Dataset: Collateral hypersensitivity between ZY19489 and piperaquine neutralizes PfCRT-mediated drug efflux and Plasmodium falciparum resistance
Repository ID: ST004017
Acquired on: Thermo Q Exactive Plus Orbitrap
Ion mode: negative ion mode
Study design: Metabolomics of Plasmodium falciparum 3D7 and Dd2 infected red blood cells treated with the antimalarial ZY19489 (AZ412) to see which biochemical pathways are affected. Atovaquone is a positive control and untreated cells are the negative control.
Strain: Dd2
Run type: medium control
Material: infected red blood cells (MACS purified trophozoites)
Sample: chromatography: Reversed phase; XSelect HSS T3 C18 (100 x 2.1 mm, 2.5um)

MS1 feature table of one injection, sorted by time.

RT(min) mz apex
16.85 263.154 1.1e5
16.85 385.308 6.9e4
16.88 268.229 1.7e5
16.96 393.290 8.6e4
16.98 259.167 3.4e5
16.98 357.313 3.3e5
16.98 295.143 8.7e4
17.08 294.133 1.4e5
17.08 413.339 1.1e5
17.09 317.158 3.3e5
17.15 302.198 3.2e5
17.15 326.198 1.7e5
17.22 355.261 4.0e5
17.22 345.277 1.5e5
17.23 285.255 1.7e5
17.23 258.135 1.5e5
17.23 294.112 8.3e4
17.26 358.224 1.4e5
17.27 268.120 2.5e5
17.28 254.140 3.9e5
17.30 392.264 1.6e5
17.30 401.339 9.9e4
17.30 391.268 7.6e4
17.32 405.283 6.2e5
17.34 404.287 7.8e4
17.35 268.192 1.3e5
17.35 382.258 8.3e4
17.35 434.272 7.3e4
17.36 250.182 8.1e4
17.37 503.388 7.2e4
17.39 317.245 2.4e5
17.41 324.255 2.5e5
17.41 529.423 1.2e5
17.41 303.193 8.5e4
17.42 403.282 1.2e5
17.43 274.166 6.1e5
17.43 264.138 5.2e5
17.43 342.229 3.5e5
17.43 362.178 8.6e4
17.43 388.271 7.7e4
17.43 361.182 6.9e4
17.44 310.239 6.6e5
17.44 282.208 2.0e5
17.44 429.371 1.2e5
17.46 499.413 1.6e5
17.49 332.262 2.1e5
17.49 376.269 1.5e5
17.49 352.248 6.8e4
17.50 351.266 1.2e5
17.50 375.273 7.2e4
17.51 284.224 6.6e5
17.51 261.135 1.7e5
17.56 256.120 2.6e5
17.56 483.418 7.2e4
17.58 252.125 1.4e5
17.60 316.141 1.1e5
17.61 357.240 1.1e5
17.61 333.196 8.3e4
17.62 278.177 3.7e5
17.63 334.186 1.1e5
17.65 270.135 4.0e5
17.65 271.240 1.7e5
17.66 331.261 1.0e5
17.67 258.135 4.0e5
17.68 375.279 3.9e5
17.68 339.302 2.3e5
17.68 397.308 1.9e5
17.68 258.172 1.4e5
17.70 385.308 2.4e5
17.70 274.130 1.2e5
17.70 260.187 6.9e4
17.71 359.256 2.2e5
17.71 332.209 1.1e5
17.71 286.203 7.0e4
17.72 288.146 2.6e5
17.72 277.193 9.2e4
17.73 250.182 3.5e5
17.73 379.297 9.7e4
17.73 321.183 9.3e4
17.73 289.128 8.1e4
17.74 278.176 3.5e5
17.74 293.140 2.6e5
17.74 277.169 7.2e4
17.75 338.198 2.0e5
17.75 305.049 7.3e4
17.76 269.188 9.7e4
17.77 277.018 2.7e5
17.77 435.053 2.5e5
17.77 729.088 2.1e5
17.77 590.236 1.7e5
17.77 518.178 1.7e5
17.77 375.031 1.6e5
17.77 892.321 1.4e5
17.77 717.668 8.0e4
17.77 265.031 6.8e4
17.78 908.316 4.3e5
17.78 836.259 3.6e5
17.78 780.196 2.6e5
17.78 317.158 1.6e5
17.78 354.047 1.3e5
17.78 550.995 1.2e5
17.79 318.154 3.6e5
17.79 333.153 7.1e4
17.80 262.039 3.0e5
17.80 439.282 1.8e5
17.80 334.150 1.6e5
17.80 563.223 1.2e5
17.80 306.046 1.1e5
17.80 264.034 1.0e5
17.81 353.063 1.3e5
17.81 253.156 1.1e5
17.81 902.883 7.5e4
17.81 455.277 7.3e4
17.84 457.402 1.3e5
17.84 328.250 7.4e4
17.85 356.208 2.5e5
17.85 266.213 1.2e5
17.85 332.164 7.2e4
17.86 332.262 2.4e5
17.86 376.269 8.8e4
17.86 352.248 7.3e4
17.86 281.224 7.0e4
17.86 276.161 6.8e4
17.87 260.151 4.5e5
17.87 286.130 1.3e5
17.88 338.271 3.4e5
17.90 302.162 9.5e4
17.91 261.135 4.5e5
17.91 282.244 2.9e5
17.92 282.135 3.5e5
17.92 368.151 2.1e5
17.92 367.154 1.8e5
17.92 342.317 1.6e5
17.92 294.133 9.4e4
17.92 411.162 6.8e4
17.93 509.288 3.3e5
17.93 370.146 1.8e5
17.93 369.150 1.3e5
17.93 497.288 7.8e4
17.93 555.330 6.8e4
17.94 278.117 5.2e5
17.94 441.334 4.2e5
17.94 400.235 2.8e5
17.94 288.163 2.0e5
17.94 467.277 1.3e5
17.94 284.104 1.2e5
17.94 481.293 1.2e5
17.94 459.308 1.1e5
17.94 539.334 9.5e4
17.94 466.329 8.3e4
17.94 507.289 7.6e4
17.95 455.313 6.8e5
17.95 270.135 5.2e5
17.95 424.092 3.8e5
17.95 330.177 3.7e5
17.95 346.186 2.9e5
17.95 473.324 2.9e5
17.95 262.122 2.4e5
17.95 439.319 2.1e5
17.95 385.272 2.1e5
17.95 611.315 2.1e5
17.95 610.319 1.9e5
17.95 322.133 1.8e5
17.95 290.158 1.8e5
17.95 386.256 1.6e5
17.95 523.340 1.6e5
17.95 399.251 1.5e5
17.95 509.324 1.4e5
17.95 511.339 1.2e5
17.95 355.297 8.9e4
17.95 609.322 8.7e4
17.95 566.312 8.5e4
17.95 541.350 7.3e4
17.95 338.157 7.0e4
17.96 525.355 6.8e5
17.96 450.299 2.1e5
17.96 413.292 2.0e5
17.96 527.407 1.9e5
17.96 324.122 1.9e5
17.96 439.282 1.6e5
17.96 336.161 1.3e5
17.96 567.308 1.1e5
17.96 483.308 1.1e5
17.96 494.324 1.1e5
17.96 454.328 8.6e4
17.96 335.165 7.0e4
17.96 520.292 7.0e4
17.96 483.344 7.0e4
17.97 359.166 6.1e5
17.97 404.169 4.2e5
17.97 403.173 3.9e5
17.97 566.455 2.0e5
17.97 284.151 1.9e5
17.97 374.178 1.8e5
17.97 373.181 1.6e5
17.97 358.170 1.4e5
17.97 345.189 1.4e5
17.97 522.356 1.4e5
17.97 467.313 1.3e5
17.97 471.344 9.8e4
17.97 468.345 9.6e4
17.97 484.340 9.2e4
17.97 257.151 8.6e4
17.97 370.076 7.4e4
17.98 457.329 6.6e5
17.98 256.119 3.2e5
17.98 402.177 1.4e5
17.98 526.387 8.8e4
17.98 495.309 8.7e4
17.99 471.308 1.4e5
17.99 307.240 1.0e5
17.99 331.179 7.9e4
17.99 267.172 7.1e4
18.00 636.497 1.3e5
18.01 327.193 9.9e4
18.03 296.260 1.3e5
18.03 294.244 9.2e4
18.03 409.344 8.2e4
18.03 445.321 8.0e4
18.04 507.345 2.7e5
18.04 469.366 1.5e5
18.04 370.223 1.1e5
18.04 300.219 8.1e4
18.04 273.171 7.5e4
18.05 306.193 1.1e5
18.05 465.298 7.6e4
18.06 499.304 5.6e5
18.06 316.169 1.9e5
18.06 275.075 1.2e5
18.06 254.104 8.8e4
18.06 356.281 8.5e4
18.07 398.032 3.3e5
18.07 403.298 8.5e4
18.07 306.148 8.3e4
18.08 321.154 1.1e5
18.08 286.130 1.1e5
18.08 335.147 9.6e4
18.08 347.181 8.2e4
18.08 488.288 7.1e4
18.08 271.019 6.9e4
18.10 423.288 1.4e5
18.11 264.161 3.2e5
18.11 324.183 2.3e5
18.11 293.115 2.1e5
18.11 359.256 1.9e5
18.11 361.264 1.8e5
18.11 271.131 1.1e5
18.11 300.146 9.9e4
18.11 277.169 9.4e4
18.11 290.154 7.9e4
18.13 252.088 1.8e5
18.13 290.117 1.1e5
18.13 284.115 1.0e5
18.14 318.185 4.0e5
18.14 509.361 1.7e5
18.15 310.239 1.4e5
18.17 293.140 1.5e5
18.20 345.277 1.1e5
18.20 258.127 8.7e4
18.20 335.248 8.5e4
18.20 319.216 7.8e4
18.21 343.261 4.7e5
18.21 299.271 3.8e5
18.21 282.244 2.7e5
18.21 318.148 1.2e5
18.21 427.318 1.1e5
18.21 340.250 9.2e4
18.21 279.209 7.6e4
18.22 405.283 5.1e5
18.22 376.160 9.7e4
18.22 382.258 8.5e4
18.23 291.172 9.1e4
18.23 328.286 8.8e4
18.24 281.224 7.4e4
18.24 338.162 6.8e4
18.25 316.177 3.8e5
18.25 301.214 2.5e5
18.25 254.104 1.0e5
18.25 326.234 2.0e5
18.25 355.261 1.5e5
18.25 567.475 1.3e5
18.25 517.423 1.2e5
18.25 529.423 8.3e4
18.25 269.151 8.3e4
18.26 443.386 2.7e5
18.26 511.412 2.3e5
18.26 360.240 1.9e5
18.26 370.224 1.9e5
18.26 336.195 1.6e5
18.26 404.300 1.6e5
18.26 541.423 1.3e5
18.26 388.292 1.2e5
18.26 527.407 1.1e5
18.26 418.277 1.0e5
18.26 417.280 9.3e4
18.26 584.538 8.8e4
18.26 458.349 8.0e4
18.26 583.470 7.7e4
18.26 350.269 7.3e4
18.26 499.449 7.0e4
18.27 366.263 5.8e5
18.27 351.266 5.2e5
18.27 380.248 2.4e5
18.27 285.259 1.7e5
18.27 543.438 1.3e5
18.27 320.236 1.2e5
18.27 318.193 9.5e4
18.27 457.366 8.9e4
18.27 344.281 8.2e4
18.27 403.231 7.1e4
18.28 351.034 4.5e5
18.28 317.208 2.7e5
18.28 404.227 1.6e5
18.28 591.509 1.5e5
18.28 542.454 1.0e5
18.28 321.154 8.4e4
18.28 319.138 8.0e4
18.28 482.206 6.9e4
18.29 347.169 4.3e5
18.29 348.201 3.9e5
18.29 428.314 3.7e5
18.29 527.443 2.7e5
18.29 541.350 2.4e5
18.29 257.187 1.7e5
18.29 376.157 1.3e5
18.29 349.168 1.2e5
18.29 541.386 1.1e5
18.29 508.413 1.1e5
18.29 419.168 7.7e4
18.29 597.413 7.2e4
18.29 432.219 7.2e4
18.29 439.282 7.1e4
18.30 347.205 1.9e5
18.30 522.355 1.7e5
18.30 284.270 1.6e5
18.30 485.360 1.2e5
18.31 485.324 3.9e5
18.31 278.154 2.2e5
18.31 466.329 1.9e5
18.31 485.288 1.8e5
18.32 497.433 2.7e5
18.32 447.299 2.1e5
18.32 259.122 2.0e5
18.32 471.308 1.1e5
18.32 471.345 1.1e5
18.32 375.161 1.0e5
18.32 553.459 9.7e4
18.32 255.124 8.1e4
18.32 357.162 7.3e4
18.32 420.164 6.9e4
18.34 264.138 1.7e5
18.34 295.155 1.1e5
18.34 371.060 1.0e5
18.34 453.371 8.2e4
18.35 484.304 2.0e5
18.35 565.460 1.8e5
18.35 286.202 1.1e5
18.35 465.309 1.0e5
18.35 273.191 7.9e4
18.36 316.169 2.5e5
18.36 314.271 7.7e4
18.37 312.182 6.1e5
18.37 347.181 1.5e5
18.38 348.159 1.3e5
18.38 299.234 1.2e5
18.38 329.170 9.6e4
18.39 297.182 1.6e5
18.40 316.213 3.4e5
18.40 323.162 7.7e4
18.41 287.198 1.5e5
18.42 298.943 5.3e5
18.42 468.309 4.7e5
18.43 450.299 6.3e5
18.43 480.345 2.8e5
18.43 457.329 1.5e5
18.43 539.335 1.5e5
18.43 452.314 1.1e5
18.43 454.329 9.6e4
18.43 386.256 8.8e4
18.44 455.313 6.0e5
18.44 308.149 6.0e5
18.44 525.355 5.4e5
18.44 507.345 3.8e5
18.44 424.092 2.9e5
18.44 403.173 2.3e5
18.44 469.293 2.3e5
18.44 404.169 2.2e5
18.44 330.177 2.1e5
18.44 540.366 1.9e5
18.44 485.341 1.5e5
18.44 427.355 1.3e5
18.44 511.412 1.3e5
18.44 282.136 1.2e5
18.44 400.235 1.2e5
18.44 497.324 1.2e5
18.44 256.229 1.1e5
18.44 373.181 1.0e5
18.44 358.170 9.7e4
18.44 481.293 8.6e4
18.44 566.455 6.9e4
